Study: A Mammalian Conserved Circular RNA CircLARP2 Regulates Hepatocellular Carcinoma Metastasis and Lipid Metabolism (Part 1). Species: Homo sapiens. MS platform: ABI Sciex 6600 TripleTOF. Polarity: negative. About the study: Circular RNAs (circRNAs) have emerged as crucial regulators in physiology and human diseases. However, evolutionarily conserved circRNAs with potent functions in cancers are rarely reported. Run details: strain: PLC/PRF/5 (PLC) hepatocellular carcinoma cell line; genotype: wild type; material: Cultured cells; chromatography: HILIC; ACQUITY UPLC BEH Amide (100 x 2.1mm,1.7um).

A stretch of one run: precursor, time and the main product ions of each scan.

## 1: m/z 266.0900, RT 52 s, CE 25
88.0395 1.5 / 89.0235 5.8 / 100.0397 4.9 / 101.0237 14.2 / 112.9851 8.3 / 113.9884 5.3 / 114.0239 1.9 / 115.0201 100.0 / 119.0343 26.4 / 130.0615 4.1 / 130.0867 7.0 / 131.0373 3.7 / 132.0452 1.5 / 134.0466 23.1 / 142.0500 2.4 / 150.0555 1.2 / 160.0403 2.5 / 180.0668 3.8 / 198.0497 2.4 / 198.0749 6.7 / 220.0825 1.2

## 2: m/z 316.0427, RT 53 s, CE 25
89.0234 4.8 / 112.9850 30.2 / 164.0719 6.0 / 180.0666 98.2 / 184.0553 5.9 / 202.0487 69.4 / 204.0676 3.3 / 213.7599 4.5 / 220.0590 6.3 / 248.0547 100.0 / 270.0378 22.4

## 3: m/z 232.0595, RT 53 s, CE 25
100.0398 1.4 / 147.0448 7.2 / 148.0433 5.4 / 164.0388 11.6 / 164.0714 100.0 / 172.0397 5.2 / 186.1134 1.7

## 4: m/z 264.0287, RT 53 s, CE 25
82.0345 1.2 / 112.9851 3.4 / 128.0346 8.7 / 136.0329 1.3 / 163.0406 1.7 / 180.0665 100.0 / 196.0236 4.5 / 204.0892 1.3 / 218.0231 20.8 / 264.0262 1.5

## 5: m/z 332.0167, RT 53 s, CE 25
89.0235 7.7 / 112.9849 48.6 / 128.0346 45.8 / 129.0559 10.8 / 180.0668 100.0 / 196.0233 30.3 / 202.0488 56.8 / 218.0231 13.6 / 235.1933 6.5 / 248.0544 73.9 / 286.0124 14.0

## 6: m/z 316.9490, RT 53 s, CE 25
112.9849 100.0 / 180.9730 7.2 / 274.9727 1.5

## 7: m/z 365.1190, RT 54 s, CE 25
88.0484 4.8 / 91.9801 4.4 / 92.9273 8.1 / 93.0337 10.4 / 101.0852 3.9 / 102.9557 6.0 / 112.9850 82.1 / 114.0374 17.0 / 117.0340 7.0 / 128.9588 13.4 / 132.0119 7.2 / 149.0602 32.5 / 158.0277 5.7 / 169.0980 95.7 / 174.0559 14.3 / 179.8407 4.5 / 195.7717 5.8 / 211.1235 8.2 / 250.0554 11.6 / 255.1154 31.6 / 271.0766 30.5 / 287.1412 100.0 / 319.0153 5.8 / 365.1175 29.9

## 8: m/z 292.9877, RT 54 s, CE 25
89.0236 99.8 / 111.1412 1.4 / 112.9849 27.8 / 157.0116 100.0 / 181.0499 4.4 / 181.0680 1.4 / 221.1554 2.6 / 225.0645 16.2 / 230.8809 1.6 / 236.1063 3.4

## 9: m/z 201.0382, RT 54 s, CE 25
89.0236 100.0 / 118.0504 2.6 / 201.0386 10.9

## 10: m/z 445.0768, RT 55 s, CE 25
89.0236 14.1 / 93.0338 44.1 / 104.9533 5.2 / 112.9849 15.9 / 135.0588 1.9 / 157.0115 72.8 / 192.0486 4.3 / 224.9991 8.5 / 245.0603 11.1 / 259.0765 16.5 / 271.0772 25.1 / 287.0723 64.3 / 288.0804 64.0 / 292.9870 4.9 / 445.0764 100.0

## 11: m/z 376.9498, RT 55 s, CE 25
89.0236 34.2 / 104.9533 6.0 / 112.9849 17.0 / 157.0115 100.0 / 178.2184 2.3 / 185.0155 2.5 / 224.9977 4.0 / 316.9288 28.1 / 355.0414 2.3 / 358.9764 4.2

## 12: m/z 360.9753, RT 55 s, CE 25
89.0236 28.7 / 95.0797 1.8 / 112.9849 15.2 / 128.0476 1.6 / 157.0116 100.0 / 170.7901 1.8 / 184.1518 2.0 / 195.8218 2.0 / 217.8861 1.9 / 225.0003 4.9 / 247.1605 1.8

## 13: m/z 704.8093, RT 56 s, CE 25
112.9850 100.0 / 150.0190 4.9 / 157.0107 11.9 / 175.9764 4.3 / 180.9728 32.1 / 248.9611 82.3 / 316.9490 29.2 / 332.9247 7.5

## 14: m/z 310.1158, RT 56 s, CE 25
84.9822 3.7 / 89.0236 100.0 / 89.0821 3.1 / 101.0626 3.5 / 119.0350 6.2 / 157.0118 4.3 / 158.0153 5.7 / 165.9782 4.9 / 174.9565 4.0 / 242.1769 8.2 / 264.0203 9.4 / 264.1608 8.7 / 301.9102 5.5

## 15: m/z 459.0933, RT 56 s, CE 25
86.8833 14.1 / 93.0337 18.5 / 102.9561 100.0 / 112.9851 28.1 / 150.8430 11.8 / 170.9441 19.7 / 238.9327 34.9 / 271.0782 35.6 / 287.0736 46.4 / 301.0911 18.0 / 302.0967 24.9 / 459.0933 93.2

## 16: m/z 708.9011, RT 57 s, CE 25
112.9847 59.3 / 133.9438 31.0 / 157.0116 100.0 / 201.0381 93.7 / 267.7069 35.8 / 301.9486 68.3

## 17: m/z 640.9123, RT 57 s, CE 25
119.9469 25.5 / 157.0113 100.0 / 183.8109 29.0 / 201.0383 97.2 / 217.1840 41.2 / 230.0622 31.4

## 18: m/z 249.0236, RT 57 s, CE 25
79.9565 35.7 / 93.0340 1.8 / 108.0210 17.4 / 112.9850 100.0 / 155.9883 26.2 / 180.9730 1.7 / 181.0507 4.8 / 181.0702 6.0 / 185.0614 1.5 / 203.0514 1.0 / 203.0828 6.4 / 213.8196 1.1 / 213.8406 2.3 / 249.0225 73.1

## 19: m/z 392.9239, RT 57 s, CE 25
89.0236 39.8 / 104.9532 16.1 / 106.0112 3.9 / 112.9851 20.8 / 145.1603 3.9 / 157.0116 100.0 / 224.9996 6.9

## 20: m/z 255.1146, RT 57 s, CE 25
102.9560 100.0 / 112.9850 15.2 / 121.0288 5.5 / 135.0445 6.5 / 186.9273 8.0

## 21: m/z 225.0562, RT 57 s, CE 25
89.0236 45.7 / 101.0231 2.0 / 108.0203 1.6 / 112.9848 10.6 / 113.0237 1.9 / 119.0342 2.2 / 126.9040 3.5 / 131.0120 9.0 / 157.0116 24.2 / 163.1124 2.3 / 179.0557 2.1 / 181.0659 5.9 / 181.1591 1.9 / 225.0558 100.0

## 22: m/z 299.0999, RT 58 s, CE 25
89.0236 14.5 / 94.9242 7.5 / 102.9559 5.1 / 128.9598 5.7 / 146.9826 24.5 / 157.0119 4.8 / 189.2353 3.2 / 196.9942 29.1 / 214.8015 8.7 / 239.0418 100.0 / 253.0870 3.3 / 257.0538 16.0 / 262.0678 3.8 / 276.2539 3.3 / 299.0998 14.3

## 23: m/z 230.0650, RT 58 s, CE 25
89.0236 37.1 / 97.0218 1.5 / 111.9280 1.6 / 118.0503 100.0 / 186.0378 4.6 / 230.0660 17.8

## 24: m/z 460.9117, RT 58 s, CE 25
76.2041 5.4 / 89.0236 24.9 / 112.9850 16.8 / 157.0116 100.0 / 213.6629 23.1 / 213.6836 6.6 / 381.5837 5.8

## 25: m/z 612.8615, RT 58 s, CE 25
112.9852 34.6 / 124.8795 12.4 / 157.0113 100.0 / 213.9774 40.1 / 224.9993 17.9 / 248.9612 14.1 / 292.9911 15.0 / 489.9397 13.7 / 534.8842 13.0

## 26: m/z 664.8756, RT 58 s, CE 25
89.0236 21.5 / 92.9269 15.7 / 112.9852 37.1 / 146.9828 16.0 / 157.0113 100.0 / 214.9468 30.5 / 224.9995 24.8 / 292.9873 36.4 / 355.9349 15.4 / 435.2346 19.9 / 586.4876 15.9

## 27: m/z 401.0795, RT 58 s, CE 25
112.9849 100.0 / 158.1939 2.9 / 164.9277 3.7 / 165.9792 6.4 / 174.9543 3.1 / 180.9734 12.2 / 192.0484 4.3 / 248.9616 5.5 / 272.9073 2.6 / 301.9017 6.1 / 313.1025 5.7 / 331.1108 11.3 / 341.0798 3.9 / 357.0908 10.0

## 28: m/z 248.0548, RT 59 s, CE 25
112.9849 6.7 / 118.0504 3.7 / 126.9038 2.0 / 146.9608 8.9 / 163.0396 2.9 / 164.0373 2.3 / 164.0707 3.1 / 178.1417 2.0 / 180.0666 100.0 / 198.0723 2.1 / 202.0032 22.2 / 202.0488 22.4 / 203.9830 3.2 / 220.0123 2.3 / 245.0432 2.3 / 248.0526 4.6

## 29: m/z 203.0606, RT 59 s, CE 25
89.0238 7.1 / 91.0281 9.0 / 114.9378 9.3 / 116.0499 90.8 / 118.0496 5.7 / 118.9301 5.8 / 118.9658 7.5 / 135.0289 5.3 / 142.0658 26.3 / 156.9991 38.7 / 158.9974 6.8 / 159.0924 44.9 / 161.0129 100.0 / 175.9877 8.1 / 186.0564 14.2 / 203.0612 16.3

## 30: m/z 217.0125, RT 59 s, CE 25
89.0236 100.0 / 105.0189 12.5 / 148.9502 7.2 / 148.9790 6.8 / 175.0656 14.9

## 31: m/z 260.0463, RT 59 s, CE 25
89.0235 33.4 / 118.0498 18.2 / 130.0874 28.3 / 148.0426 14.4 / 196.8426 11.1 / 202.0493 38.7 / 216.2358 13.0 / 230.0351 16.3 / 232.0507 36.8 / 260.0455 100.0

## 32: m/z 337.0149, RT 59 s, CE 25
89.0236 100.0 / 141.1420 20.2 / 157.0126 25.6 / 201.0388 87.5 / 268.1131 19.9

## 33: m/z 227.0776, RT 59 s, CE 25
83.9906 16.6 / 89.0232 7.4 / 114.9882 8.4 / 115.9206 11.4 / 126.9045 15.4 / 130.9830 31.1 / 158.9779 72.7 / 181.0716 100.0

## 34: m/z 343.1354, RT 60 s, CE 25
89.0236 4.4 / 93.0341 5.6 / 119.0497 11.4 / 133.9871 4.1 / 135.0446 100.0 / 146.9827 7.0 / 148.9801 4.4 / 174.9562 18.4 / 202.0484 4.1 / 217.9473 4.5 / 223.0769 40.2 / 235.7790 3.4 / 271.8106 4.2 / 343.1340 31.8

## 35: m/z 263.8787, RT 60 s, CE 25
165.9788 49.3 / 180.0664 18.2 / 218.0233 3.7 / 263.8785 100.0

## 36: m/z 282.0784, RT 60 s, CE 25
77.1036 5.2 / 112.9851 14.0 / 216.8475 8.6 / 264.0676 6.3 / 282.0785 100.0

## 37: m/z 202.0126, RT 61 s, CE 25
86.1163 5.9 / 89.0236 41.8 / 90.0270 40.7 / 106.0417 6.2 / 107.0494 23.5 / 118.0504 100.0 / 156.9994 9.4 / 198.0427 5.5

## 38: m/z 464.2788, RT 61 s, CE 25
89.0236 100.0 / 89.8775 5.6 / 92.9271 9.6 / 94.0125 5.1 / 102.9562 10.5 / 174.9553 10.8 / 176.0095 6.6 / 215.2213 9.3 / 215.2420 5.7 / 260.0470 5.7 / 280.9034 5.7 / 327.0609 5.6 / 336.0142 5.5 / 400.8012 5.2

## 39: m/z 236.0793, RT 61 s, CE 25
79.9388 39.5 / 87.9246 2.3 / 94.9245 1.2 / 103.9194 5.8 / 132.0483 31.0 / 146.9379 2.6 / 168.0283 5.0 / 172.1337 0.9 / 172.8496 0.9 / 180.0168 0.9 / 188.1114 12.6 / 190.9284 1.6 / 204.1057 1.5 / 236.0790 100.0

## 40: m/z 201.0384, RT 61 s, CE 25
89.0236 100.0 / 112.9393 2.3 / 118.0503 1.5 / 201.0385 8.3
